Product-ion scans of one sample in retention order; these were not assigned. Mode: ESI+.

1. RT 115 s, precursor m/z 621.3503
strong (>30%): 124.046 184.101 289.074 322.118 347.086 380.184 396.224 398.196 399.198 440.204 441.210 442.222 491.191 491.234 577.323 603.307 604.318
medium (5-30%): 189.113 234.083 263.969 306.134 320.189 360.139 396.177 400.053 484.193 485.198 486.239 493.164 535.261 536.373 578.003 606.155 617.274 617.970

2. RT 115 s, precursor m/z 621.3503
strong (>30%): 398.196
medium (5-30%): 267.097 328.137 396.218 397.230 399.201 400.208 401.207 440.211 603.310
weak (<5%): 109.072 119.051 140.032 180.074 306.133 404.186 412.210 414.231 441.237 490.223 604.315

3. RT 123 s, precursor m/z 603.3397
strong (>30%): 288.152 380.216
medium (5-30%): 132.041 157.095 159.100 164.103 204.095 246.100 264.159 286.173 289.150 330.164 381.220 423.224 511.276 512.275 603.338
weak (<5%): 111.030 115.055 236.119 266.146 274.167 294.134 329.191 331.170 337.149 348.165 353.152 356.195 382.225 422.229 490.262 493.279 494.251 559.362 587.331

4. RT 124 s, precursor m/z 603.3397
strong (>30%): 603.340
weak (<5%): 172.066 330.165 380.214 511.274

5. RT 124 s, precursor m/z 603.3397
strong (>30%): 204.095 288.155 380.217 381.225 493.255
medium (5-30%): 54.028 98.055 111.030 134.066 143.078 147.036 147.101 164.101 182.120 208.085 233.133 267.141 286.171 289.153 294.173 302.172 312.149 322.172 330.165 335.200 347.190 355.188 376.220 382.218 382.247 422.217 428.210 467.272 512.273 586.324 603.339

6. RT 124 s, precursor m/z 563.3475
strong (>30%): 563.347
medium (5-30%): 70.062 234.106 251.139 382.232 383.234 432.251 433.249
weak (<5%): 80.049 145.102 155.078 161.082 171.111 176.100 182.112 184.127 196.127 198.086 198.143 199.149 252.144 260.126 266.159 268.164 269.160 356.237 364.213 380.210 398.209 406.276 420.255 423.247 434.255 449.285 450.268 520.363

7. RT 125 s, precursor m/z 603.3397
strong (>30%): 288.156 380.216
medium (5-30%): 90.905 111.025 118.062 131.091 149.077 150.088 155.063 159.079 160.082 184.106 196.094 204.097 205.100 228.104 246.103 251.140 289.163 300.206 304.198 319.196 320.158 330.164 364.188 378.232 381.225 382.223 404.220 423.219 471.266 489.270 490.272 511.273 512.300 562.362

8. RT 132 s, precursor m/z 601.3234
strong (>30%): 601.323
medium (5-30%): 89.058 90.061 133.085 164.105 171.174 204.101 378.204 379.212
weak (<5%): 70.075 109.103 140.077 177.109 225.128 251.136 260.220 265.157 266.171 276.134 295.092 353.155 432.265 453.234 460.290 470.233 509.257 509.288 511.273 513.283 558.327 559.351 566.429 583.309 585.324 585.440 586.335

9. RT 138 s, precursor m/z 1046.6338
strong (>30%): 1046.637
weak (<5%): 375.290 423.152 644.239

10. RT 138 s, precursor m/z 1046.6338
strong (>30%): 1046.639
weak (<5%): 391.270 544.266 659.437 687.425 707.414 730.473 802.448 933.555

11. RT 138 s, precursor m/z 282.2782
strong (>30%): 136.090 282.274
medium (5-30%): 86.059 101.079 102.088 118.119 121.106 144.137 171.077 183.086 194.075 198.090 213.122 237.128
weak (<5%): 174.194 280.726

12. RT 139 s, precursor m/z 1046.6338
strong (>30%): 1046.635
weak (<5%): 333.708 455.030 515.268 598.952 650.354 730.462 909.301 1000.229 1042.909

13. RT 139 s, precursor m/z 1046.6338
strong (>30%): 1046.637
weak (<5%): 86.095 132.107 170.077 535.252 704.392 707.415 708.461 714.495 720.430 912.885 933.535 1025.052 1031.175

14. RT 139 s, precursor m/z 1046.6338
strong (>30%): 1046.635
weak (<5%): 60.058 152.113 362.209 468.059 471.228 474.283 573.328 594.349 618.273 680.409 707.414 722.465 722.503 730.462 740.561 746.407 805.821 827.431 839.253 864.398 934.549 941.126 962.451 974.654 1017.648 1028.609 1039.863 1044.907

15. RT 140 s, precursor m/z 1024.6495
strong (>30%): 1024.655
medium (5-30%): 685.464
weak (<5%): 90.024 227.176 240.132 256.094 322.194 453.301 471.314 554.305 667.430 688.427 767.481 781.489 893.593 919.254 946.890 1006.630 1007.629 1009.678 1013.880 1018.553 1022.873

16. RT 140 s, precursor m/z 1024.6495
strong (>30%): 1024.652
medium (5-30%): 86.094 161.037 331.123 340.204 487.332 566.375 685.451 686.464 862.521 1006.642 1007.632
weak (<5%): 141.071 154.161 198.108 199.178 245.181 389.231 443.308 455.236 515.314 534.283 537.505 569.700 584.393 666.432 671.447 672.434 699.417 809.428 845.602 890.455 916.572 1008.239 1008.624 1008.666

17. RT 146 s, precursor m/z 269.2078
strong (>30%): 269.207
medium (5-30%): 71.085 149.093
weak (<5%): 83.090 105.067 165.086 203.150

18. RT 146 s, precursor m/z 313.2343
strong (>30%): 313.235
weak (<5%): 172.991

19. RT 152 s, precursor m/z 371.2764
strong (>30%): 139.856

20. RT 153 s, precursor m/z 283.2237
strong (>30%): 71.093 170.174
medium (5-30%): 57.087

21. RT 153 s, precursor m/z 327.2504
strong (>30%): 205.203 301.838 309.953 310.317
medium (5-30%): 226.230

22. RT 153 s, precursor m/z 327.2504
strong (>30%): 89.070 104.077 310.322
medium (5-30%): 100.084 268.314 311.320

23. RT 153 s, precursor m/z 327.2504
strong (>30%): 57.077 58.072 86.070
medium (5-30%): 55.064 70.073 79.062 85.109 88.085 95.023 104.077 118.095 135.116 144.099
weak (<5%): 100.084 222.118

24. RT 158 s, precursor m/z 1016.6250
strong (>30%): 1016.628

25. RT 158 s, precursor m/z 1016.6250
strong (>30%): 1016.628

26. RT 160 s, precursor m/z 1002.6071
strong (>30%): 1002.613
weak (<5%): 306.216 999.882

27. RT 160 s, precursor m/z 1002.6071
strong (>30%): 1002.615
weak (<5%): 146.113 175.136 263.129 594.358 674.444 700.448 889.510 901.344 903.535 919.600 961.058

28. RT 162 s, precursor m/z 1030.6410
strong (>30%): 1030.644

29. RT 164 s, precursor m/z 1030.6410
strong (>30%): 1030.645

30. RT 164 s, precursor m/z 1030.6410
strong (>30%): 1030.646
weak (<5%): 714.481

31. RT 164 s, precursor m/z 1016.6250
strong (>30%): 1016.631
weak (<5%): 320.231

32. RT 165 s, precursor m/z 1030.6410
strong (>30%): 1030.645
weak (<5%): 570.163

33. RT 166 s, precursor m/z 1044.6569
strong (>30%): 1044.661
weak (<5%): 800.464

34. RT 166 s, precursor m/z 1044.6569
strong (>30%): 1044.659
weak (<5%): 366.230

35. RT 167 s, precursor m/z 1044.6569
strong (>30%): 1044.662

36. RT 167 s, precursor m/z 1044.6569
strong (>30%): 1044.664
weak (<5%): 707.453

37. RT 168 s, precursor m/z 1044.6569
strong (>30%): 1044.663
weak (<5%): 953.366

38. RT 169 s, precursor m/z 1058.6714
strong (>30%): 1058.679
weak (<5%): 707.420

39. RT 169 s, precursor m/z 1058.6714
strong (>30%): 1058.679
weak (<5%): 459.320

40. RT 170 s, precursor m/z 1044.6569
strong (>30%): 1044.666
weak (<5%): 463.247 702.535 703.476 796.214 800.498

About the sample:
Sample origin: Antarctic bacteria
Instrument: Agilent QTOF
Treatment: sodium nitroprusside (SNP)
Medium: ISP4
Dataset: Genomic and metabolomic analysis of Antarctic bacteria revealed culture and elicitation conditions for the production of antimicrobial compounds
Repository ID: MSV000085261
